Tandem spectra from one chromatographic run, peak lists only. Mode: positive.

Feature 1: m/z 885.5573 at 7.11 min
25-100%: 575.265, 885.557
5-25%: 515.241, 576.267
0-5%: 459.213, 473.231, 487.249, 516.248, 547.268, 548.271, 577.270, 593.275, 825.535, 826.535, 827.548, 828.550, 869.562, 870.558

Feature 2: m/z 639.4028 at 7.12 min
25-100%: 321.171, 323.188, 339.184
5-25%: 322.175, 324.192, 340.187, 341.199, 637.443
0-5%: 95.057, 147.094, 163.128, 255.196, 313.267, 317.201, 331.175, 467.362, 636.499, 637.532

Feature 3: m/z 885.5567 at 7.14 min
25-100%: 575.264, 885.557
5-25%: 515.242, 576.267
0-5%: 459.213, 473.231, 487.244, 516.244, 547.268, 548.270, 577.269, 593.274, 825.538, 826.537, 827.549, 828.549, 869.561, 870.565

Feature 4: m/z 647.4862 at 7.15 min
25-100%: 647.485
5-25%: 335.211, 391.239, 645.464
0-5%: 151.048, 173.113, 177.037, 313.261, 317.201, 331.213, 333.197, 336.211, 349.232, 357.196, 392.241, 504.360, 644.449, 645.541

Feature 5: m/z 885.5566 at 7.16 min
25-100%: 575.264, 885.557
5-25%: 515.241, 576.267
0-5%: 459.212, 473.231, 487.249, 516.245, 547.268, 548.274, 577.272, 593.276, 825.533, 826.538, 827.552, 828.549, 869.560, 870.566

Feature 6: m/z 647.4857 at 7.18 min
25-100%: 647.486
5-25%: 335.211, 391.241, 504.361, 645.470
0-5%: 177.034, 277.202, 313.269, 323.189, 333.191, 336.213, 349.229, 389.225, 420.308, 515.417, 516.413, 644.465, 644.540

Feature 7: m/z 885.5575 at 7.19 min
25-100%: 885.557
5-25%: 515.241, 575.264, 576.267
0-5%: 459.218, 473.231, 487.244, 516.244, 547.268, 548.273, 577.267, 593.274, 594.279, 825.536, 826.538, 827.555, 828.557, 869.558

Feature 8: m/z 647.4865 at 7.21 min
25-100%: 645.469, 647.487
5-25%: 177.036, 184.057, 333.193, 335.210, 336.217, 391.235, 504.360, 505.364, 644.449
0-5%: 149.111, 255.196, 271.192, 317.201, 357.194, 630.527, 644.524

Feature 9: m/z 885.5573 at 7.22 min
25-100%: 885.557
5-25%: 575.266, 576.269
0-5%: 473.225, 487.248, 515.242, 516.245, 533.250, 547.269, 548.266, 577.270, 593.276, 594.279, 825.533, 826.534, 827.549, 828.554, 869.559

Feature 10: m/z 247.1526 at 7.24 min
25-100%: 124.061, 148.063
5-25%: 107.033, 125.066, 165.091
0-5%: 149.072, 189.100

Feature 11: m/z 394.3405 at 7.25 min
25-100%: 394.340
5-25%: 134.072
0-5%: 95.056, 107.058, 109.074, 135.076, 145.078, 159.095, 282.204, 322.242, 323.249, 324.253, 355.240

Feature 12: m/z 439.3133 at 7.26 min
25-100%: 173.001
5-25%: 95.058, 97.071, 109.072, 123.016, 135.090, 147.091, 174.004, 191.011, 212.219, 388.447, 436.393, 437.185, 437.239, 437.373, 439.313
0-5%: 149.109, 436.363

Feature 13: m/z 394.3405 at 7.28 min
25-100%: 394.340
5-25%: 134.072
0-5%: 83.055, 91.024, 95.058, 97.072, 107.056, 123.092, 135.073, 137.108, 145.079, 147.093, 149.108, 159.098, 268.172, 322.246, 323.248, 324.259

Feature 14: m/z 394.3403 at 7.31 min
25-100%: 394.341
5-25%: 134.072
0-5%: 81.038, 93.038, 95.056, 97.073, 121.075, 133.078, 135.076, 145.077, 157.082, 159.095, 163.127, 210.113, 322.243, 323.250, 324.251, 355.244

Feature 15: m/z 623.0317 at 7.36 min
25-100%: 477.986, 540.004, 558.016, 623.032
5-25%: 289.931, 290.917, 331.944, 351.952, 393.965, 413.969, 415.967, 455.984, 457.981, 475.989, 541.007
0-5%: 269.925, 395.959, 478.984

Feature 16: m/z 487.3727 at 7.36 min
25-100%: 455.345, 487.372
5-25%: 456.348, 484.416
0-5%: 95.058, 228.220, 255.216, 256.217, 283.248, 313.263, 445.344, 447.355, 457.351, 485.377, 485.403, 485.466

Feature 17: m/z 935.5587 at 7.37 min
25-100%: 503.244, 607.254, 608.257, 693.295, 933.576, 935.560
5-25%: 504.240, 547.233, 552.230, 579.257, 589.247, 590.244, 638.277, 639.283, 694.298, 918.547, 919.554, 932.570

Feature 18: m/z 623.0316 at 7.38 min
25-100%: 477.986, 540.004, 558.014, 623.032
5-25%: 287.937, 289.932, 331.945, 351.952, 353.947, 393.965, 395.962, 413.971, 415.966, 455.984, 457.980, 475.989, 541.006, 621.452

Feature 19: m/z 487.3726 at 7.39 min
25-100%: 455.346, 456.347, 487.372
5-25%: 484.472, 485.400
0-5%: 81.039, 177.146, 228.219, 256.252, 283.250, 429.327, 445.341, 457.350, 473.357, 484.403, 485.248, 485.356, 485.480

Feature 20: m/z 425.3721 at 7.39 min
25-100%: 109.073, 121.076, 135.093, 161.111, 165.070, 189.145, 205.104, 423.361, 425.373
5-25%: 95.057, 107.058, 119.060, 123.091, 133.077, 147.094, 149.073, 175.127, 245.212

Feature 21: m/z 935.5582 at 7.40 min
25-100%: 503.241, 552.234, 589.246, 607.259, 608.261, 693.295, 932.574, 933.570, 935.557
5-25%: 547.232, 579.259, 590.248, 591.256, 638.271, 639.277, 694.299, 917.542, 918.558

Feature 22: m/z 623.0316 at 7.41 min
25-100%: 477.985, 540.004, 558.016, 623.032
5-25%: 269.924, 289.932, 331.944, 351.952, 353.948, 393.964, 413.971, 415.966, 455.983, 457.977, 475.989, 541.006, 621.449
0-5%: 478.988

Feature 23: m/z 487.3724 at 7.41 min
25-100%: 455.346, 456.349, 487.371
5-25%: 123.090, 283.253, 445.336, 484.414, 485.382
0-5%: 108.053, 137.111, 228.215, 256.252, 311.281, 447.361, 457.345, 484.468

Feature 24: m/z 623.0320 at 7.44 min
25-100%: 475.990, 477.986, 540.005, 558.017, 623.033
5-25%: 289.933, 331.946, 351.952, 393.964, 413.971, 415.967, 455.984, 457.979, 541.006
0-5%: 290.916, 353.947, 395.960, 621.450

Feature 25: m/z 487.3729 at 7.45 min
25-100%: 455.345, 487.372
5-25%: 456.350, 457.354, 484.468, 485.351, 485.401
0-5%: 70.032, 95.057, 108.054, 121.075, 228.217, 255.214, 283.251, 447.352, 473.352, 484.385, 485.474

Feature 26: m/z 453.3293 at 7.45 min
25-100%: 187.017
5-25%: 95.055, 107.058, 109.075, 121.076, 123.093, 147.094, 187.060, 188.021, 209.057, 407.366, 408.450, 409.346, 411.361, 450.401, 451.227, 451.493, 453.330

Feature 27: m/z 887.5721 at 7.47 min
25-100%: 575.263, 576.268, 885.556, 887.571
5-25%: 515.242, 547.269, 548.271, 593.271, 825.538, 827.553
0-5%: 473.231, 533.254, 549.267, 577.267, 594.274, 607.253, 826.536, 828.557

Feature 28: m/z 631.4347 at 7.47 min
25-100%: 331.213, 629.472, 631.433
5-25%: 332.218, 433.301, 628.451
0-5%: 133.075, 147.094, 149.109, 221.098, 299.049, 304.220, 315.179, 317.197, 319.215, 359.018, 373.225, 628.539

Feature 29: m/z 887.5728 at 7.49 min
25-100%: 575.265, 576.268, 885.558, 887.570
5-25%: 515.239, 547.267, 548.270, 593.276, 825.533, 827.549
0-5%: 487.247, 531.239, 533.256, 577.267, 594.275, 607.254, 826.539, 828.561

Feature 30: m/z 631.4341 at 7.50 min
25-100%: 331.215, 629.475, 631.435
5-25%: 173.113, 317.196, 319.213, 332.219, 375.237, 628.487
0-5%: 149.078, 163.089, 216.121, 313.264, 373.230, 434.308, 531.338, 628.432, 628.554

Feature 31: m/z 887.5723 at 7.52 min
25-100%: 575.264, 885.557, 887.571
5-25%: 515.239, 547.269, 548.271, 576.267, 593.278, 607.257, 825.534, 827.552
0-5%: 487.246, 516.245, 533.254, 577.272, 608.254, 826.549, 828.552

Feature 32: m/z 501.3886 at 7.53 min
25-100%: 469.364, 501.387
5-25%: 470.366
0-5%: 223.074, 255.216, 371.278, 458.345, 459.363, 469.427, 471.373, 498.431, 498.498, 499.407, 499.489

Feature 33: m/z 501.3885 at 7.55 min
25-100%: 469.361, 501.388
5-25%: 470.363
0-5%: 85.070, 95.056, 97.074, 255.219, 283.249, 371.283, 413.331, 459.354, 471.367, 484.479, 487.382, 498.407, 498.499, 499.399, 499.464

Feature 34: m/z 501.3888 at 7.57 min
25-100%: 469.361, 501.389
5-25%: 470.366, 499.414
0-5%: 109.073, 123.091, 137.108, 237.100, 255.221, 371.285, 372.293, 413.332, 457.349, 459.343, 471.365, 498.407, 498.471, 499.504

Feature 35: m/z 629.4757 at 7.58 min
25-100%: 629.475
5-25%: 317.200, 373.229, 627.500
0-5%: 223.044, 284.999, 313.265, 318.202, 323.185, 327.217, 341.200, 355.062, 359.016, 374.226, 433.309, 571.506, 626.507, 627.441

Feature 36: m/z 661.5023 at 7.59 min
25-100%: 661.501
5-25%: 349.221, 405.261, 658.519, 659.472, 659.528
0-5%: 135.097, 191.087, 193.102, 249.095, 263.126, 343.222, 350.238, 352.384, 464.481, 467.273, 495.263, 631.483

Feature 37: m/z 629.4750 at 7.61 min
25-100%: 629.475
5-25%: 317.199, 319.213, 373.227, 627.438, 627.498
0-5%: 253.184, 299.049, 318.202, 321.175, 323.189, 339.184, 341.198, 349.226, 355.060, 374.233, 626.481, 626.612

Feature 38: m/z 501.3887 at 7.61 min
25-100%: 469.361, 501.388
5-25%: 470.365, 498.395, 499.404
0-5%: 81.039, 123.054, 163.130, 371.287, 413.328, 461.374, 471.367, 484.483, 487.380, 498.506, 499.357

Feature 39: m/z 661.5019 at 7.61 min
25-100%: 661.502
5-25%: 235.080, 349.228, 405.253, 659.471, 659.532
0-5%: 165.068, 191.086, 193.100, 225.060, 237.095, 352.384, 406.259, 464.482, 495.262, 508.365, 607.395, 658.502

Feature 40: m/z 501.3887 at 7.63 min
25-100%: 469.362, 470.364, 501.388
5-25%: 498.393, 499.402
0-5%: 83.057, 95.055, 109.077, 145.077, 149.111, 283.254, 371.281, 457.347, 459.361, 461.341, 471.370, 472.414

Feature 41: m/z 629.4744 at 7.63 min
25-100%: 629.474
5-25%: 317.198, 318.205, 341.197, 373.228, 627.454, 627.503
0-5%: 225.025, 313.261, 319.218, 323.186, 327.215, 339.182, 349.228, 355.061, 375.247, 626.496, 627.577

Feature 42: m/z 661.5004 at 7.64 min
25-100%: 661.500
5-25%: 193.100, 349.225, 405.252, 658.500, 659.475, 659.555
0-5%: 225.060, 237.093, 251.108, 315.143, 319.213, 350.233, 395.179, 495.264, 507.369, 549.333, 601.462

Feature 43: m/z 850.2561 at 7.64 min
25-100%: 299.051, 355.061, 356.062, 359.020, 371.094
5-25%: 223.048, 281.040, 284.997, 297.070, 300.051, 341.012, 357.061, 360.017, 361.018, 372.094, 373.076, 429.084, 430.087

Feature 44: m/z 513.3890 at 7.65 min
25-100%: 256.251, 481.362, 513.388
5-25%: 180.154, 208.187, 228.212, 283.251, 482.365, 483.373, 510.497, 510.558, 511.402, 511.563
0-5%: 109.073, 209.191, 444.402, 473.373, 510.428

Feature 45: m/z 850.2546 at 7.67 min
25-100%: 355.061, 356.062, 359.020, 371.093, 429.084
5-25%: 73.015, 149.023, 167.037, 223.047, 284.997, 297.070, 299.051, 300.052, 357.062, 360.022, 372.094, 373.084, 445.115

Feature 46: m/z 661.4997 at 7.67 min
25-100%: 661.499
5-25%: 191.088, 193.101, 225.059, 235.078, 237.094, 249.101, 251.111, 349.224, 352.388, 405.256, 495.263, 658.504, 658.578, 659.470, 659.515
0-5%: 315.146, 507.362

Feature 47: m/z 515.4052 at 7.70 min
25-100%: 483.379, 515.404
5-25%: 481.362, 484.381, 513.390
0-5%: 83.054, 97.071, 111.092, 123.092, 137.108, 256.252, 283.248, 284.255, 482.364, 485.380, 501.395, 512.499, 513.502

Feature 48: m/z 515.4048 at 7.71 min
25-100%: 483.377, 515.404
5-25%: 481.361, 484.381, 513.389
0-5%: 81.039, 83.055, 97.071, 109.074, 111.089, 123.092, 256.250, 283.250, 482.368, 485.384, 501.394, 512.503, 513.505

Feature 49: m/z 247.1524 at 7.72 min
25-100%: 124.061
5-25%: 107.033, 125.065, 148.064, 165.093
0-5%: 83.028, 189.092, 206.120, 228.218

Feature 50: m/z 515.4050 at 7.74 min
25-100%: 483.378, 515.405
5-25%: 484.381
0-5%: 95.056, 97.073, 109.074, 111.090, 256.250, 283.253, 481.360, 485.385, 501.381, 512.503, 513.393, 513.506

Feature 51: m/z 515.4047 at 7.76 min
25-100%: 483.378, 515.404
5-25%: 484.381
0-5%: 256.251, 485.384, 501.385

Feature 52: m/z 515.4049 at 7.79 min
25-100%: 483.377, 515.405
5-25%: 484.381
0-5%: 485.384, 501.390

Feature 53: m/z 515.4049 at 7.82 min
25-100%: 483.378, 515.405
5-25%: 484.380
0-5%: 256.251, 283.251, 485.385, 501.391

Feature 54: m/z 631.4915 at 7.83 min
25-100%: 629.373, 631.490
5-25%: 319.213, 375.243, 474.308, 530.370
0-5%: 313.267, 320.219, 321.231, 376.250, 418.250, 475.314, 531.372, 532.384, 586.436, 587.440, 628.496, 629.536

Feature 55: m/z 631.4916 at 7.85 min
25-100%: 631.491
5-25%: 319.214, 375.245, 474.310, 475.311, 530.372, 586.436, 629.372, 629.472, 629.517
0-5%: 313.265, 320.218, 355.054, 377.254, 531.373, 587.433, 628.520, 628.598

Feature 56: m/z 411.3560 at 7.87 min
25-100%: 411.358
5-25%: 81.039, 95.056, 97.073, 107.057, 109.073, 121.074, 131.061, 135.090, 145.077, 149.074, 157.081, 159.096, 161.075, 163.089, 163.128, 175.091, 393.346

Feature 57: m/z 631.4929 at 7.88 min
25-100%: 319.215, 474.309, 530.375, 586.437, 631.490
5-25%: 313.266, 320.220, 375.243, 418.246, 475.313, 531.377, 587.436, 628.536, 629.507, 629.554
0-5%: 532.385, 588.440, 628.503

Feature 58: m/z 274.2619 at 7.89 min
25-100%: 274.260
5-25%: 70.032, 88.046, 106.058, 230.233, 231.117, 254.238, 256.249, 272.241

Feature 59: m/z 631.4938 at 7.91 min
25-100%: 474.308, 475.313, 530.373, 531.380, 586.437, 629.510, 631.488
5-25%: 299.050, 299.190, 313.267, 319.213, 351.280, 355.064, 375.242, 418.246, 587.442, 588.442, 628.508

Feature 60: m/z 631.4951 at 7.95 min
25-100%: 474.310, 475.314, 530.377, 531.377, 586.438, 629.507, 629.549, 631.494
5-25%: 285.002, 331.216, 362.183, 418.247, 476.316, 587.440, 588.446, 593.419, 628.516, 628.557

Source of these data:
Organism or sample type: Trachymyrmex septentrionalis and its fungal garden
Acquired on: impact HD
Sample: material: fungus garden; extract: dichloromethane:methanol 2:1; latitude and longitude as deposited: 34.61 N, 78.62 W
Dataset: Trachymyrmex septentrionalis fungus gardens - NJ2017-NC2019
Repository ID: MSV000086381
